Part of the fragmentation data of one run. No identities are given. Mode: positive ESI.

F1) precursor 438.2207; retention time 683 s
71.9296:15
72.9375:47
90.9479:42
105.9348:10
108.9584:11
113.9638:100
113.9765:17
118.9673:19
118.9801:17
129.9713:11
131.9748:36
131.9854:25
132.9958:15
141.9588:74
151.9768:26
155.0105:18
159.0115:11
159.9694:85
174.9908:11
175.0060:16
176.9852:38
179.0011:13
185.9978:10
187.0061:13
191.0011:31
193.0169:11
205.0170:10
310.1599:44
315.1637:12
333.1741:53
342.1488:14
351.1838:48
369.1939:14
374.2023:9
392.1874:11
397.1933:11

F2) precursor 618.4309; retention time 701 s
71.9296:16
72.9375:36
73.9453:8
90.9477:35
105.9347:8
107.9506:7
108.9582:8
113.9762:22
127.9919:10
128.9636:10
129.9714:15
131.9867:24
133.9664:14
144.9586:7
147.9819:11
151.9769:30
155.9872:10
165.9712:21
170.0023:7
183.9818:12
187.9765:7
237.0570:11
238.0650:22
251.0730:25
252.0806:29
255.0683:19
256.0753:40
265.0882:16
266.0964:7
269.0823:24
270.0549:9
270.0914:19
334.1584:30
336.1747:100
354.1855:11
368.1659:10

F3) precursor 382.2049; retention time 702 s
118.9802:10
132.9957:45
142.9801:12
144.9957:33
147.0112:10
151.0061:4
155.0166:13
156.9958:9
159.0114:19
169.0319:13
171.0111:10
172.9905:23
173.0269:11
176.9855:55
183.0475:15
185.0273:5
187.0061:49
187.0424:6
189.0061:6
191.0011:100
195.0483:5
197.0634:10
201.0217:29
205.0169:55
211.0788:7
215.0373:10
219.0321:11
225.0947:8
229.0536:8
239.1100:5
243.0685:10
257.0856:5
337.1475:7
339.1633:21
341.1789:50
359.1893:14

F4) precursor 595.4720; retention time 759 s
79.0544:23
81.0702:39
83.0857:7
91.0545:13
91.9079:3
93.0700:32
95.0856:35
97.1017:5
105.0699:13
107.0856:17
109.1012:20
117.0699:9
119.0856:17
121.1014:24
123.1170:7
131.0858:15
133.1011:18
135.1168:13
145.1009:14
147.1169:14
149.1325:10
155.0854:3
159.1168:17
161.1329:9
171.1170:4
173.1327:14
175.1481:4
185.1331:4
187.1485:8
199.1482:5
201.1646:4
261.2224:4
283.1510:4
521.4366:5
539.4464:12
595.4803:100

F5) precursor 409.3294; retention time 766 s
81.0702:18
93.0701:6
95.0857:15
109.1017:8
202.1121:6
238.9586:5
409.3299:100

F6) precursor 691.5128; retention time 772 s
91.0415:2
134.8555:3
146.8814:2
169.8255:3
203.0787:3
273.7899:3
318.2611:3
353.2305:12
409.2557:26
691.5128:100

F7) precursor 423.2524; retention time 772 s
116.9720:51
116.9845:39
131.0003:41
134.9954:7
140.0008:9
140.9843:8
143.0002:33
145.0157:27
146.9955:8
153.0210:14
156.9799:10
157.0159:25
158.9954:27
159.0317:7
161.0106:7
167.0362:14
170.9948:19
171.0316:10
173.0110:44
174.9902:91
177.0058:32
181.0521:20
185.0108:26
187.0270:16
189.0057:88
191.0210:12
195.0677:16
199.0266:23
203.0212:22
217.0376:10
237.1149:12
341.1987:37
359.2091:100
377.2202:46
382.2242:7
395.2321:11

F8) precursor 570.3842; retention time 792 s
134.0466:6
158.8945:4
182.0498:100
194.0501:29
196.0656:15
250.1126:28
514.3168:19
570.3826:47

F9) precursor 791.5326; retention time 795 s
78.9129:5
79.0544:7
81.0701:14
85.0284:12
91.0389:7
92.0580:5
93.0700:14
95.0856:12
97.0284:9
105.0698:9
107.0853:6
109.1012:8
121.1008:7
133.1018:5
193.9244:6
307.2284:7
335.2577:8
336.2631:10
409.3053:6
480.7460:7
497.3080:11
535.2894:16
579.3260:7
723.5609:6
791.5273:100

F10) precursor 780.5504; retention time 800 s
86.0967:20
124.9998:15
184.0735:100
261.9921:3
456.0414:4
749.7711:3
780.5500:3

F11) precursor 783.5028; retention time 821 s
73.0288:7
75.0738:4
79.0546:7
81.0700:5
85.0291:7
91.9021:4
93.0701:9
95.0857:7
97.0283:6
118.0611:4
184.0734:14
238.0177:4
376.8885:5
505.2787:11
519.2936:16
783.5016:100

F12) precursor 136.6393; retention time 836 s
95.0854:100
109.0762:57

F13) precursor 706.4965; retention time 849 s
75.8912:6
80.9882:5
85.8861:6
147.1173:9
251.0472:10
263.1005:8
327.0790:67
383.1431:41
439.2057:60
495.2658:100
551.3281:51
607.3922:87
663.4550:58

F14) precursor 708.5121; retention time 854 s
223.0351:6
327.0788:73
383.1400:43
439.2041:68
495.2667:100
551.3293:57
586.9478:7
589.9490:6
597.5013:8
607.3912:67
663.4551:56

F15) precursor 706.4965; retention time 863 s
72.0633:5
95.0688:5
142.1723:5
147.1177:5
154.9841:5
327.0779:85
383.1418:41
439.2021:71
495.2666:100
551.3292:53
607.3920:79
663.4532:52

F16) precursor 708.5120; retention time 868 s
251.0480:10
327.0785:64
383.1408:58
439.2037:62
495.2670:100
497.2586:7
551.3299:55
607.3911:87
609.3926:13
663.4576:57

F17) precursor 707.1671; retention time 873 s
73.0472:10
91.0576:18
93.0546:4
140.9688:3
169.0528:4
191.1795:2
205.9937:3
223.0627:3
225.0437:3
225.0629:4
285.0100:3
287.0089:4
300.0629:4
301.0594:6
327.0793:10
357.0689:6
358.0697:5
361.0226:3
383.1415:6
439.2049:7
495.2669:10
551.3280:4
607.3898:12
663.4529:6
707.1693:100

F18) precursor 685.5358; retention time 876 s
109.8686:8
125.0210:16
166.0161:10
231.9291:10
264.0225:8
289.7672:9
368.8574:9
403.2824:78
685.5377:100

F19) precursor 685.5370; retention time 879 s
117.9567:8
125.0209:10
132.1488:6
164.0466:7
316.0881:7
342.2430:6
403.2819:64
685.5396:100

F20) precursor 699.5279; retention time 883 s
105.0006:12
125.0214:6
180.0538:5
245.1700:6
363.2128:6
401.2686:46
447.1971:6
699.5190:100

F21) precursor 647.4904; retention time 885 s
83.9651:4
95.0856:5
147.1168:14
262.1396:5
317.1553:4
334.2875:5
335.2183:11
391.2456:6
426.2445:4
430.0300:6
647.4829:100

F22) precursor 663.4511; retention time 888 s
82.9654:4
91.9013:4
102.0844:4
180.7873:4
235.8570:4
251.0467:8
327.0782:82
334.2353:5
379.3569:4
383.1405:55
388.6635:4
437.6666:4
439.2033:83
495.2666:100
551.3293:84
576.4598:6
607.3915:48

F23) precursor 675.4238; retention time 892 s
95.0854:4
339.2709:4
357.2771:18
675.4216:100

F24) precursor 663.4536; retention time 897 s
70.9555:5
86.9983:5
147.1179:6
193.9830:5
251.0466:8
295.1618:6
298.2599:6
327.0780:100
383.1414:59
439.2040:70
495.2650:99
551.3274:81
564.7488:7
607.3893:45

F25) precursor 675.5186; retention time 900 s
84.9576:5
91.9018:8
109.0691:6
130.9225:5
186.2182:6
214.1844:7
272.1614:7
334.8163:6
348.2794:7
375.2520:39
519.5710:6
675.5195:100

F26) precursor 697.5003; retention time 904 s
119.0854:4
125.0205:6
215.9695:3
319.2239:11
366.7323:4
401.2145:5
401.2660:49
499.8612:3
697.5014:100

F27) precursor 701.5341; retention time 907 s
181.8572:3
205.8399:4
230.1780:4
401.2666:59
442.4522:4
641.5109:12
701.5353:100

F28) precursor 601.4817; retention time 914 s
81.0700:11
85.0287:7
95.0490:7
95.0853:5
183.0014:5
236.1998:5
273.7573:6
312.6777:6
319.2266:6
401.2675:17
500.5124:6
601.4814:100

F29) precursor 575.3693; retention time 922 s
81.0704:3
121.9993:2
209.0551:67
378.9183:3
475.3529:100
516.3810:3
575.3672:11

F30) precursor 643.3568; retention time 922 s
81.0702:7
98.0106:8
180.8398:6
209.0552:69
475.3530:100
575.3666:39

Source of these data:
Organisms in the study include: Homo sapiens, Solanum lycopersicum
Instrument: Q Exactive
Material: mixture of extracts
Method: C18-polar chromatography, positive mode, Q Exactive
Extract: 70/30 methanol/water, SPE
Group: mixture percent fecal 1_fecal 2_tomato_serum: 50_0_50_0
Study: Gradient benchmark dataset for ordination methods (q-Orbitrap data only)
